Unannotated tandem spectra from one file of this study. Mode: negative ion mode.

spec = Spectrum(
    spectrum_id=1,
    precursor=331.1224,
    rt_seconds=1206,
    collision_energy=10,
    ms2=[(330.1017, 2), (331.1220, 100)]
)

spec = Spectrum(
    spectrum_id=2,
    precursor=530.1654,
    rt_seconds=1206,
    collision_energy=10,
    ms2=[(113.0242, 1), (175.0246, 1), (462.1773, 60), (530.1648, 100)]
)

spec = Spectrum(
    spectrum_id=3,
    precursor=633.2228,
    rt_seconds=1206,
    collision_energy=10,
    ms2=[(187.0061, 100), (188.0098, 6), (189.0020, 2)]
)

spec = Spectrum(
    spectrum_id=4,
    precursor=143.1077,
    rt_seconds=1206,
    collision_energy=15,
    ms2=[(98.9066, 1), (143.1077, 100)]
)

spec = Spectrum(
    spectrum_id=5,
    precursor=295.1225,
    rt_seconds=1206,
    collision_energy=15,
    ms2=[(295.1223, 100)]
)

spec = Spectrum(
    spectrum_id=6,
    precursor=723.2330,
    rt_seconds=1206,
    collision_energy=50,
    ms2=[(79.9555, 16), (80.9633, 5), (107.0484, 53), (108.0518, 3), (187.0053, 100), (188.0089, 5), (377.0831, 3)]
)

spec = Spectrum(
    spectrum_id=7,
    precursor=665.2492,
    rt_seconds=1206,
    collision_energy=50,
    ms2=[(79.9556, 18), (80.9634, 5), (107.0485, 59), (108.0518, 4), (187.0054, 100), (188.0090, 8), (189.0012, 5)]
)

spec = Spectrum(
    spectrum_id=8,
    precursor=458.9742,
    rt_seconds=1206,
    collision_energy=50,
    ms2=[(59.0127, 2), (71.0127, 3), (75.0076, 2), (79.9563, 22), (80.9641, 6), (85.0284, 5), (107.0491, 83), (108.0525, 7), (113.0233, 3), (187.0061, 100), (188.0095, 6), (242.9638, 13), (270.9587, 2), (271.0645, 41), (272.0679, 4), (299.0595, 34), (300.0629, 4), (307.0270, 2), (333.0109, 9)]
)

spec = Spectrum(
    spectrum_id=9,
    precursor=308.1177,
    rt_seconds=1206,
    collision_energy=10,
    ms2=[(307.1201, 2), (308.0033, 1), (308.1173, 100)]
)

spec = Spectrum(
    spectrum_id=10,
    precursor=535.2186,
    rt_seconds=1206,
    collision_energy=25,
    ms2=[(71.0122, 1), (75.0071, 2), (85.0279, 1), (95.0124, 1), (113.0231, 9), (175.0234, 3), (187.0059, 26), (188.0089, 2), (189.0015, 1), (193.0343, 3), (315.1954, 1), (347.9858, 1), (359.1481, 2), (359.1859, 4), (375.0884, 6), (376.0875, 3), (455.1810, 3), (456.0436, 1), (500.0900, 10), (535.2171, 100)]
)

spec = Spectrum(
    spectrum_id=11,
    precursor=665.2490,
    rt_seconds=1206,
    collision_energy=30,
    ms2=[(107.0485, 4), (187.0055, 100), (188.0091, 7), (189.0014, 6)]
)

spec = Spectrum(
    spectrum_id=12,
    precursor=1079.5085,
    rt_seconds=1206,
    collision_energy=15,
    ms2=[(539.2500, 100)]
)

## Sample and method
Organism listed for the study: Homo sapiens
Data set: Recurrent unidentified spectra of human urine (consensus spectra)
